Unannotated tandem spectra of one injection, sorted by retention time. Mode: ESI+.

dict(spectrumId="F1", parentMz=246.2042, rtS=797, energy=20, peak_mz=[88.0758, 246.2060], i=[34, 100])

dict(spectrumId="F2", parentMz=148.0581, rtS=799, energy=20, peak_mz=[84.0443], i=[100])

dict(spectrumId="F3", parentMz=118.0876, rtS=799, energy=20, peak_mz=[72.0802, 118.0865], i=[31, 100])

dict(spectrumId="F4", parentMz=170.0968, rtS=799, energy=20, peak_mz=[83.0600, 95.0601, 96.0682, 97.0748, 109.0761, 124.0869, 125.0713, 126.1022], i=[15, 34, 100, 19, 37, 52, 12, 17])

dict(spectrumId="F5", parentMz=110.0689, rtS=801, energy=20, peak_mz=[82.0517, 83.0600, 110.0716], i=[100, 69, 86])

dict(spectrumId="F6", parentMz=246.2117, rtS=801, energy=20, peak_mz=[70.0647, 88.0759], i=[91, 100])

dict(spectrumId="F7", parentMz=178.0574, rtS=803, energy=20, peak_mz=[84.0796], i=[100])

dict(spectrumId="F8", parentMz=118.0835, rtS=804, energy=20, peak_mz=[118.0863], i=[100])

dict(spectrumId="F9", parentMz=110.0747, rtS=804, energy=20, peak_mz=[82.0516, 83.0596], i=[96, 100])

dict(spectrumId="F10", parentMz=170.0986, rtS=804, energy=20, peak_mz=[83.0604, 95.0601, 96.0685, 97.0747, 109.0760, 124.0864, 125.0713, 126.1025], i=[23, 28, 100, 17, 38, 59, 12, 21])

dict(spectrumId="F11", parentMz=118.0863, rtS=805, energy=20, peak_mz=[118.0854], i=[100])

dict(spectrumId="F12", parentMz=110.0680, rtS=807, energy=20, peak_mz=[82.0524, 83.0602, 110.0710], i=[100, 92, 94])

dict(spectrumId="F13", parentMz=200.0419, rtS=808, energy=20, peak_mz=[98.9747], i=[100])

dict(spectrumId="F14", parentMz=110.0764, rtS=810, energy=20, peak_mz=[82.0524], i=[100])

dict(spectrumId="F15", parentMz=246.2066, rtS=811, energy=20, peak_mz=[88.0751, 246.2051], i=[32, 100])

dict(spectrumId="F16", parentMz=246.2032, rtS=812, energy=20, peak_mz=[88.0761, 246.2050], i=[23, 100])

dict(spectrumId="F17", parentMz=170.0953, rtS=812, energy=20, peak_mz=[83.0603, 95.0602, 96.0685, 97.0753, 109.0758, 124.0859, 126.1037], i=[21, 32, 100, 24, 47, 61, 23])

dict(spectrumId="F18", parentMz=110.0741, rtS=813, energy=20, peak_mz=[82.0519, 83.0605, 110.0726], i=[100, 100, 92])

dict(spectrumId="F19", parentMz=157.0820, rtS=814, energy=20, peak_mz=[82.0524, 83.0602, 93.0446, 95.0602, 110.0712, 111.0741], i=[10, 21, 12, 8, 100, 5])

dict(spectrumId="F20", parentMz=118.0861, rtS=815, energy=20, peak_mz=[118.0859], i=[100])

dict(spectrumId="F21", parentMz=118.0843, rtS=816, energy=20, peak_mz=[118.0857], i=[100])

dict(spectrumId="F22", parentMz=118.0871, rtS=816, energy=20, peak_mz=[118.0860], i=[100])

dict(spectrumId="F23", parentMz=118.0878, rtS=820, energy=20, peak_mz=[118.0867], i=[100])

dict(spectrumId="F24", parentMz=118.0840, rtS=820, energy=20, peak_mz=[118.0858], i=[100])

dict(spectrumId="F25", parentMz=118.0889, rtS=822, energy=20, peak_mz=[118.0854], i=[100])

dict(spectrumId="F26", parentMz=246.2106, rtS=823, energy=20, peak_mz=[88.0763, 246.2066], i=[32, 100])

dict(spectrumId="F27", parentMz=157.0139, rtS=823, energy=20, peak_mz=[82.0526, 83.0601, 93.0447, 95.0607, 110.0711, 111.0746], i=[9, 25, 9, 8, 100, 6])

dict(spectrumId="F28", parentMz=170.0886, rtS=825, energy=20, peak_mz=[96.0679, 97.0751, 109.0761, 124.0864, 126.1015, 170.0918], i=[100, 25, 34, 58, 24, 44])

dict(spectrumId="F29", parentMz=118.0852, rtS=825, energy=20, peak_mz=[118.0860], i=[100])

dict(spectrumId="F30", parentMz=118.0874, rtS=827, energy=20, peak_mz=[118.0857], i=[100])

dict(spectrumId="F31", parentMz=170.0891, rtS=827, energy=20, peak_mz=[95.0607, 96.0677, 109.0767, 124.0865, 170.0904], i=[40, 100, 57, 66, 75])

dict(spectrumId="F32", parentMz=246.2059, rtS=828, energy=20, peak_mz=[246.2051], i=[100])

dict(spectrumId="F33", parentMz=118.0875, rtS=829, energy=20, peak_mz=[118.0861], i=[100])

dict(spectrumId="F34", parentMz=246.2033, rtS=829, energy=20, peak_mz=[88.0758, 246.2057], i=[20, 100])

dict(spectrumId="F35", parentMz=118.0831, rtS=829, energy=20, peak_mz=[118.0859], i=[100])

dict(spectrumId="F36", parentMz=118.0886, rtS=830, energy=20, peak_mz=[118.0862], i=[100])

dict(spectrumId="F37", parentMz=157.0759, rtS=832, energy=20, peak_mz=[82.0523, 83.0603, 93.0446, 95.0601, 98.9757, 110.0713, 111.0748], i=[9, 20, 13, 6, 5, 100, 5])

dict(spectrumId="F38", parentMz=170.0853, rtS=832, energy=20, peak_mz=[96.0677, 109.0753, 124.0871], i=[100, 36, 61])

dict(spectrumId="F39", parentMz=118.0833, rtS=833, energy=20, peak_mz=[72.0799, 118.0857], i=[28, 100])

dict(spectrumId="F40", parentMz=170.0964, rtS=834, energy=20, peak_mz=[96.0679, 109.0751, 124.0866], i=[100, 52, 73])

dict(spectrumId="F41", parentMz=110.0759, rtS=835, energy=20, peak_mz=[82.0526, 83.0603], i=[100, 69])

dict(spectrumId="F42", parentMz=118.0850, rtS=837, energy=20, peak_mz=[118.0854], i=[100])

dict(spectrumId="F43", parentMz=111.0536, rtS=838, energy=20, peak_mz=[82.0535], i=[100])

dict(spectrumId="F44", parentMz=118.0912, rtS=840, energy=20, peak_mz=[118.0861], i=[100])

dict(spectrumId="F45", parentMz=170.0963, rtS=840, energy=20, peak_mz=[96.0680, 109.0754, 124.0859], i=[95, 48, 100])

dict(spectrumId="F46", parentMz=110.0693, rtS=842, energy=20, peak_mz=[83.0602, 110.0723], i=[100, 84])

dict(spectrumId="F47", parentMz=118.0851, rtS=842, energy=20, peak_mz=[118.0862], i=[100])

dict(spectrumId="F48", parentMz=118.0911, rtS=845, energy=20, peak_mz=[72.0800], i=[100])

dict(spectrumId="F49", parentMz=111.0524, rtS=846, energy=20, peak_mz=[82.0519], i=[100])

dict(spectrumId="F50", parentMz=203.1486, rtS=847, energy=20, peak_mz=[70.0650], i=[100])

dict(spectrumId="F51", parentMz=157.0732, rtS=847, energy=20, peak_mz=[82.0523, 83.0600, 93.0447, 95.0602, 98.9749, 110.0712, 111.0749], i=[7, 19, 11, 8, 4, 100, 6])

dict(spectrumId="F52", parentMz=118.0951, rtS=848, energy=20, peak_mz=[118.0858], i=[100])

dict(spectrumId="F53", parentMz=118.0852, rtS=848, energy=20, peak_mz=[118.0851], i=[100])

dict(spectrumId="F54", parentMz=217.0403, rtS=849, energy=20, peak_mz=[98.9750], i=[100])

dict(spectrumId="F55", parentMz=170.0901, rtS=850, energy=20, peak_mz=[96.0681, 109.0755, 124.0868, 170.0916], i=[92, 53, 100, 90])

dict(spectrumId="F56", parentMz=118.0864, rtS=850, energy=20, peak_mz=[118.0859], i=[100])

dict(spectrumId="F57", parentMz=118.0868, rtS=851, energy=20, peak_mz=[118.0858], i=[100])

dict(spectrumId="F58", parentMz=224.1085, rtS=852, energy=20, peak_mz=[86.0600, 206.1011], i=[65, 100])

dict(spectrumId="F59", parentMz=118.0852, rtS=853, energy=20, peak_mz=[118.0860], i=[100])

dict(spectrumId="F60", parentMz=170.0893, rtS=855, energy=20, peak_mz=[96.0680, 124.0873], i=[100, 87])

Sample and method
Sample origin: Homo sapiens
MS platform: Bruker Impact II QqTOF
Method: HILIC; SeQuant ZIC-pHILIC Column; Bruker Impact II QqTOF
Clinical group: decompensated NAFLD-related cirrhosis
Material: serum
Sample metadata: chromatography: HILIC; SeQuant ZIC-pHILIC Column
Data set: Cirrhosis-related metabolomics study
Repository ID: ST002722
